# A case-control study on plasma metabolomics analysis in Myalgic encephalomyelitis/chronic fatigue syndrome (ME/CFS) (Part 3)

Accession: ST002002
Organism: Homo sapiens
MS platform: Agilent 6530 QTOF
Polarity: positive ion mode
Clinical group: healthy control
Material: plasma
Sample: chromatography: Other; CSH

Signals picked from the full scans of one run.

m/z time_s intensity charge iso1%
250.987 40 5.7e3 - -
201.079 41 2.2e3 - -
283.259 41 3.8e3 - -
212.195 41 3.1e3 - -
226.209 42 3.7e3 - -
342.265 42 3.4e3 - -
362.227 42 2.8e3 - -
135.083 42 5.5e3 - -
783.490 42 2.6e3 - -
253.237 43 3.3e3 - -
241.215 43 3.0e3 - -
387.262 44 8.7e3 - -
214.252 44 2.4e3 - -
228.208 44 2.4e3 - -
148.090 44 2.9e3 - -
168.117 44 2.8e3 - -
162.121 45 3.3e3 - -
368.278 45 3.9e3 - -
130.099 45 3.2e3 - -
167.098 45 2.3e3 - -
231.144 45 2.1e3 - -
242.121 46 5.3e3 - -
150.106 46 2.8e3 - -
356.279 46 2.7e3 - -
299.259 46 2.5e3 - -
125.088 47 6.8e3 - -
363.262 47 6.1e3 - -
420.275 47 4.7e3 1 36
301.288 47 3.2e3 - -
276.202 47 3.2e3 - -
301.143 48 5.4e3 - -
151.095 48 4.5e3 - -
237.169 48 2.4e3 - -
453.225 49 2.3e3 - -
391.280 49 3.4e3 - -
218.122 49 2.8e3 - -
140.076 49 2.8e3 - -
179.121 49 2.3e3 - -
399.265 50 4.4e3 - -
390.283 50 3.0e3 - -
383.326 50 2.8e3 - -
222.113 50 2.7e3 - -
331.284 50 2.6e3 - -
166.099 50 7.7e3 - -
330.206 50 2.2e3 - -
162.114 51 3.2e3 - -
224.128 51 2.8e3 - -
367.265 51 2.8e3 - -
228.266 51 2.7e3 - -
522.880 51 2.5e3 - -
314.167 51 2.6e3 - -
283.183 51 2.3e3 - -
272.259 52 6.0e3 - -
151.097 52 4.9e3 - -
212.195 52 3.2e3 - -
283.258 53 4.8e3 - -
391.283 53 3.3e3 - -
239.150 53 3.3e3 - -
228.198 53 2.6e3 - -
152.049 54 3.9e3 - -
426.201 54 2.2e3 - -
230.247 54 6.7e3 1 21
214.091 54 4.2e3 - -
246.241 54 2.7e3 - -
168.116 54 2.4e3 - -
256.170 54 2.2e3 - -
370.293 55 6.1e3 - -
380.281 55 2.4e3 - -
237.169 55 3.2e3 - -
146.154 56 2.2e3 - -
183.125 56 2.2e3 - -
253.233 56 4.4e3 - -
139.119 56 4.2e3 - -
350.295 57 7.2e3 - -
276.197 57 4.0e3 - -
135.081 57 3.8e3 - -
228.202 57 2.4e3 - -
299.260 58 2.3e3 - -
157.114 58 2.3e3 - -
163.095 58 2.2e3 - -
241.218 59 3.8e3 - -
196.131 59 2.1e3 - -
338.088 59 2.9e3 - -
383.331 59 2.1e3 - -
468.309 60 6.8e3 1 26
167.016 60 3.1e3 - -
212.196 60 4.7e3 - -
344.228 60 3.9e3 - -
783.495 60 2.6e3 - -
226.210 61 3.7e3 - -
331.280 61 3.0e3 - -
281.184 62 2.2e3 - -
316.227 62 6.9e3 - -
138.126 62 4.2e3 - -
283.181 62 2.4e3 - -
275.276 63 7.6e3 - -
135.082 63 4.0e3 - -
162.118 63 3.5e3 - -
253.235 63 3.2e3 - -
350.301 63 7.5e3 - -
301.144 63 5.3e3 - -
167.012 63 3.3e3 - -
270.204 64 7.0e3 - -
250.987 64 6.2e3 - -
120.086 64 2.9e3 - -
272.257 64 4.8e3 - -
130.103 64 3.1e3 - -
331.275 64 2.5e3 - -
240.229 64 2.3e3 - -
226.212 65 4.7e3 - -
222.114 65 3.5e3 - -
383.324 65 2.2e3 - -
270.021 65 2.1e3 - -
272.265 66 4.7e3 - -
509.477 66 4.7e3 - -
217.106 66 2.2e3 - -
311.191 66 2.2e3 - -
242.122 66 5.6e3 - -
354.276 66 5.6e3 - -
302.152 66 2.5e3 - -
230.140 67 8.5e3 - -
178.121 67 6.5e3 - -
283.262 67 5.0e3 - -
304.300 68 3.8e3 - -
133.140 68 2.3e3 - -
130.101 68 3.0e3 - -
347.243 69 7.1e3 - -
258.100 69 6.4e3 - -
369.223 69 3.1e3 - -
291.252 69 2.2e3 - -
568.337 70 7.3e3 1 40
272.266 70 4.5e3 - -
302.141 70 2.3e3 - -
168.116 70 2.2e3 - -
125.092 70 6.7e3 - -
242.124 70 5.5e3 1 28
146.066 70 2.2e3 - -
152.049 71 3.9e3 - -
453.230 71 2.9e3 - -
222.120 71 2.5e3 - -
255.231 71 5.2e3 - -
217.106 71 2.5e3 - -
390.285 71 2.5e3 - -
547.925 72 4.3e3 - -
246.243 72 3.2e3 - -
163.101 72 2.5e3 - -
371.249 72 7.4e3 1 38
331.283 72 3.1e3 - -
308.212 72 2.9e3 - -
218.123 72 2.9e3 - -
214.192 72 2.6e3 - -
237.171 72 2.4e3 - -
367.268 72 2.4e3 - -
280.163 73 6.1e3 - -
228.107 73 3.6e3 - -
167.014 73 3.3e3 - -
189.055 73 2.1e3 - -
482.324 73 5.2e3 - -
547.921 73 3.1e3 1 58
302.146 73 2.5e3 - -
178.122 74 6.1e3 - -
301.143 74 5.8e3 - -
538.455 74 4.3e3 1 44
218.125 74 2.8e3 - -
502.309 74 2.8e3 - -
281.173 74 2.2e3 - -
628.346 74 5.3e3 - -
609.227 75 6.0e3 1 30
466.293 75 5.1e3 - -
162.116 75 3.1e3 - -
224.128 75 2.5e3 - -
542.318 75 3.1e3 - -
301.288 75 2.5e3 - -
399.257 76 6.5e3 - -
200.074 76 6.4e3 - -
486.354 76 3.9e3 - -
565.938 76 3.3e3 - -
140.076 76 2.6e3 - -
166.097 76 6.8e3 - -
228.202 76 2.7e3 - -
120.090 76 2.2e3 - -
135.082 77 4.5e3 - -
246.241 77 3.6e3 - -
168.115 77 2.3e3 - -
255.235 77 4.7e3 - -
228.110 77 3.1e3 - -
380.279 77 2.7e3 - -
308.207 77 2.3e3 - -
250.987 78 6.6e3 - -
264.252 78 6.4e3 - -
620.435 78 3.5e3 - -
391.283 78 3.5e3 - -
664.467 78 3.3e3 - -
621.432 78 2.3e3 - -
301.145 78 6.4e3 - -
308.277 78 4.6e3 - -
576.414 78 3.8e3 - -
532.383 78 3.8e3 - -
291.253 78 3.5e3 - -
488.355 78 3.2e3 - -
